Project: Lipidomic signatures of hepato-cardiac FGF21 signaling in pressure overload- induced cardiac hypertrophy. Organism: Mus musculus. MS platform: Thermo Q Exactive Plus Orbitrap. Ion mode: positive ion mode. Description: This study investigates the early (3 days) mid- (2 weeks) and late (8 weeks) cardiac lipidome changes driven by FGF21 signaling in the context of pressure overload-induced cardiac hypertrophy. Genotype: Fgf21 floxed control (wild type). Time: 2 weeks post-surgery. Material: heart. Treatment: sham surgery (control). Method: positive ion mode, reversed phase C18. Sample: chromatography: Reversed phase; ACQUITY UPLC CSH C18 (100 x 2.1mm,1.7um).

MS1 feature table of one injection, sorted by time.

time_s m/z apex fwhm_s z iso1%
561 862.631 7.5e5 14 1 50
561 546.524 6.6e5 9 1 37
561 848.555 2.4e5 15 1 61
561 818.635 2.1e5 7 - -
561 586.522 1.2e5 9 - -
561 813.545 1.2e5 9 - -
561 751.592 9.2e4 7 - -
561 651.640 8.5e4 8 - -
561 176.128 8.2e4 17 - -
561 346.222 8.0e4 12 - -
561 502.315 8.0e4 14 - -
561 874.571 7.9e4 7 - -
562 658.540 1.1e6 12 1 41
562 171.185 8.0e5 20 - -
562 764.559 4.6e5 11 1 49
562 745.622 3.4e5 11 1 39
562 756.591 2.7e5 13 1 45
562 728.562 2.0e5 11 1 59
562 638.656 1.9e5 12 1 42
562 856.581 1.9e5 12 1 64
562 746.570 1.7e5 14 - -
562 625.643 1.2e5 11 - -
562 892.652 9.8e4 7 - -
562 893.653 9.4e4 6 - -
562 512.415 8.3e4 9 - -
562 500.370 7.8e4 14 - -
563 782.607 2.6e5 9 1 45
563 471.838 1.2e5 8 - -
563 283.175 1.1e5 10 - -
563 573.487 9.5e4 7 - -
564 790.541 2.8e5 2 - -
564 796.621 2.5e5 11 1 53
564 628.782 2.4e5 12 3 79
564 337.273 1.9e5 11 1 29
564 755.604 1.2e5 5 - -
564 226.180 7.7e4 16 - -
564 608.524 1.7e6 8 1 40
564 789.592 8.4e5 6 - -
564 844.634 1.0e5 7 - -
564 862.611 8.9e4 12 - -
565 184.073 2.7e6 6 - -
565 748.585 2.1e6 16 1 45
565 889.525 1.4e5 15 - -
565 702.580 1.0e5 14 - -
565 719.577 9.2e4 9 - -
565 199.615 8.2e4 13 - -
566 167.154 7.8e5 9 - -
566 591.498 1.2e5 6 - -
566 311.257 1.0e5 9 - -
566 596.608 9.1e4 11 - -
567 794.603 2.5e6 12 1 54
568 195.122 1.8e5 11 - -
568 840.586 1.7e5 17 - -
568 815.060 1.6e5 13 2 117
568 806.074 1.2e5 12 - -
568 400.253 8.7e4 8 - -
568 404.263 8.4e4 15 - -
569 726.543 2.8e6 13 1 47
569 780.556 3.6e5 12 1 49
569 1207.854 2.3e5 12 1 81
569 798.091 2.1e5 10 - -
569 1209.358 1.9e5 8 - -
569 785.869 1.8e5 17 - -
569 743.540 1.7e5 6 - -
569 1190.888 1.2e5 11 - -
570 196.774 5.7e5 9 - -
570 787.317 2.6e5 11 1 37
570 721.549 2.3e5 10 - -
570 786.867 1.9e5 7 - -
570 822.617 1.7e5 7 - -
570 786.839 1.6e5 17 - -
570 836.543 1.4e5 14 - -
570 632.525 1.4e5 18 - -
570 226.120 1.3e5 13 - -
570 1198.871 1.2e5 11 2 81
570 838.603 1.0e5 14 - -
570 1241.850 8.8e4 10 2 133
570 165.146 7.9e4 34 - -
570 825.557 2.8e5 19 - -
570 196.771 2.7e5 9 - -
570 757.555 2.4e5 8 - -
570 846.656 2.3e5 5 - -
570 786.350 2.2e5 12 - -
570 816.573 1.7e5 16 - -
570 805.568 1.6e5 9 - -
570 688.527 1.6e5 10 - -
570 866.590 1.3e5 18 - -
570 256.263 9.6e4 20 - -
570 814.557 9.2e4 17 - -
570 235.169 8.8e4 9 - -
572 171.185 7.3e5 9 - -
572 1208.359 3.3e5 12 - -
572 802.571 2.1e5 13 - -
572 856.684 1.8e5 11 - -
572 1202.883 1.4e5 9 - -
572 1436.065 1.2e5 9 - -
572 771.573 9.3e4 9 - -
572 348.325 9.0e4 26 - -
573 577.518 3.1e5 14 1 60
573 740.521 2.3e5 15 - -
573 1201.378 2.1e5 9 2 93
573 607.368 1.5e5 7 - -
573 240.243 1.4e5 63 - -
573 551.297 1.2e5 8 - -
573 729.521 1.1e5 13 - -
573 192.063 8.3e4 7 - -
574 684.556 1.3e6 10 1 47
574 1342.925 1.0e6 9 1 87
574 171.149 6.6e5 60 - -
574 824.556 4.6e5 19 - -
574 809.080 3.0e5 7 - -
574 1202.383 2.4e5 12 - -
574 607.378 2.0e5 6 - -
574 1449.044 1.4e5 9 1 130
574 1325.899 1.4e5 8 - -
574 180.138 1.2e5 31 - -
574 152.062 1.1e5 12 - -
574 495.230 8.9e4 8 - -
574 164.107 8.5e4 25 - -
574 165.091 7.8e4 31 - -
576 721.506 1.7e6 9 1 39
576 707.491 1.6e6 9 - -
576 778.555 1.3e6 11 1 47
576 694.495 5.7e5 11 1 50
576 327.077 4.0e5 9 - -
576 685.435 3.7e5 9 1 39
576 1370.957 2.9e5 6 - -
576 607.391 2.1e5 11 - -
576 1326.901 2.0e5 7 - -
576 796.563 1.5e5 11 - -
576 781.576 1.3e5 6 - -
576 251.046 1.3e5 12 - -
576 328.196 1.1e5 237 - -
576 153.070 9.9e4 14 - -
576 355.283 9.1e4 52 - -
577 844.653 1.4e6 25 1 47
577 167.154 8.5e5 14 - -
577 792.602 4.7e5 8 1 49
577 830.636 3.3e5 33 1 56
577 195.122 1.6e5 8 - -
577 283.175 1.0e5 11 - -
577 551.306 1.0e5 12 - -
577 258.279 9.3e4 57 - -
577 408.368 7.8e4 93 - -
579 169.170 7.0e5 11 1 15
579 195.138 1.0e5 46 - -
579 595.914 8.7e4 12 - -
581 796.617 1.8e5 9 1 50
581 1432.001 1.1e5 11 - -
581 856.580 1.1e5 9 - -
582 1486.080 4.0e5 10 1 94
582 152.070 1.5e5 331 - -
582 546.524 1.2e5 6 - -
582 496.420 9.5e4 49 - -
582 704.515 8.8e4 11 - -
582 374.341 8.3e4 33 - -
582 715.545 7.9e4 10 - -
583 792.586 3.2e5 18 - -
583 564.535 1.8e5 10 1 46
583 228.232 1.6e5 334 - -
583 806.505 1.5e5 7 - -
583 392.287 8.1e4 19 - -
584 224.128 1.4e6 7 - -
584 194.374 1.9e5 10 - -
584 800.614 1.7e5 18 - -
584 194.501 9.3e4 10 - -
584 330.263 8.1e4 11 - -
585 674.537 3.8e5 8 1 31
585 627.493 2.2e5 6 - -
585 627.514 1.8e5 13 - -
585 860.613 1.3e5 11 - -
585 639.659 1.3e5 64 - -
585 856.640 1.2e5 13 - -
585 194.372 1.2e5 10 - -
585 194.497 1.1e5 10 - -
585 344.242 9.5e4 31 - -
586 849.602 2.8e6 11 1 28
586 855.657 1.6e6 12 1 57
586 834.584 1.2e6 19 1 64
586 764.560 1.0e6 9 1 40
586 784.584 4.6e5 14 1 69
586 776.617 3.3e5 11 1 61
586 638.609 3.1e5 10 1 43
586 758.606 2.5e5 16 - -
586 869.653 2.2e5 13 - -
586 789.546 2.0e5 9 - -
586 628.514 1.5e5 9 1 52
586 341.304 1.5e5 22 - -
586 825.470 1.4e5 15 - -
586 844.636 1.3e5 11 - -
586 532.401 1.3e5 7 - -
586 755.622 1.1e5 4 - -
586 828.628 1.1e5 9 - -
586 838.604 1.1e5 6 - -
586 300.144 9.5e4 125 - -
587 869.674 1.1e6 12 1 56
587 830.567 2.4e5 16 1 49
587 714.544 2.2e5 13 1 56
587 791.577 1.7e5 18 - -
587 841.642 1.6e5 11 - -
